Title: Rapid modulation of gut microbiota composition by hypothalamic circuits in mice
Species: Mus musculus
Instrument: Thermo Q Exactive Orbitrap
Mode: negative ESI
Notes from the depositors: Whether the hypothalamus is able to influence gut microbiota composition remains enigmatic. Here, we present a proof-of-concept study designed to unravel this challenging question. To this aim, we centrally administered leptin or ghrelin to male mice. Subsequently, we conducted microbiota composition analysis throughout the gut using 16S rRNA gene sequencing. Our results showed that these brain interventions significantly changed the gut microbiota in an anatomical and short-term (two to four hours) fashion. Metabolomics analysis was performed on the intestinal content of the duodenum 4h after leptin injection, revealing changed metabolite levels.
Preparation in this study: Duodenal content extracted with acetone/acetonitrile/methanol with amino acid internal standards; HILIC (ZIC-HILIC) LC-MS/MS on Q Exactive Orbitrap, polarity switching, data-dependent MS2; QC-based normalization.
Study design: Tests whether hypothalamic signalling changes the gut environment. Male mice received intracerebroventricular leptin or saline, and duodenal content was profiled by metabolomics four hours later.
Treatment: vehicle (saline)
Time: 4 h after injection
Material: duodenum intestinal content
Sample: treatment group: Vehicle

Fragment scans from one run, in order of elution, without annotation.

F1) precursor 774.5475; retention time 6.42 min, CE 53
78.959:100 91.993:13 248.910:12 125.072:10 66.983:9

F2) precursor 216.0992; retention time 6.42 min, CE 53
131.084:100 125.379:86 209.428:84 111.551:81 70.320:78 89.346:73 56.691:73 64.874:70

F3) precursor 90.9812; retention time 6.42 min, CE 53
58.998:100 70.467:89 84.042:88 81.919:84

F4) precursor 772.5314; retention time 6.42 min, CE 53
78.959:100 91.988:37 91.995:31 772.530:29 256.901:19 498.937:14 166.169:14 82.008:13 87.019:13 82.014:12 61.045:11

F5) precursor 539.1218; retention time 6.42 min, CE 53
297.113:100 107.052:76 539.122:66 253.123:60 119.052:59 91.990:50 495.924:44 423.194:39 298.909:38 121.032:28

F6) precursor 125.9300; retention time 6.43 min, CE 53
125.930:100 106.500:80 62.488:70 61.033:69 89.387:66 76.327:63

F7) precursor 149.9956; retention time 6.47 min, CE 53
149.996:100 91.994:83 106.006:77 91.988:55 88.113:33 80.912:31 61.072:31 70.935:27

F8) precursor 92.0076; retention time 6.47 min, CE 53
84.842:100 80.614:97 73.953:89 79.754:85 79.266:76

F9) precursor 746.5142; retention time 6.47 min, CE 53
78.959:100 746.511:22 91.988:20 91.995:10 447.342:6 657.564:6 595.198:5 489.145:5 150.988:4

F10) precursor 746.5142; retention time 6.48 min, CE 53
78.959:100 91.989:41 496.208:13 132.906:12 153.949:12 125.034:10

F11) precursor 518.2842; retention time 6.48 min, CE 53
518.288:100 81.954:73 91.993:21 79.958:20 82.962:12 81.962:11 91.987:9 83.958:8 419.891:5 80.966:5 200.086:5 232.065:5 164.157:4 342.186:4

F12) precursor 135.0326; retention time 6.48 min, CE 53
92.026:100 135.033:83 91.988:67 91.994:52 89.025:33 80.052:23 57.084:19
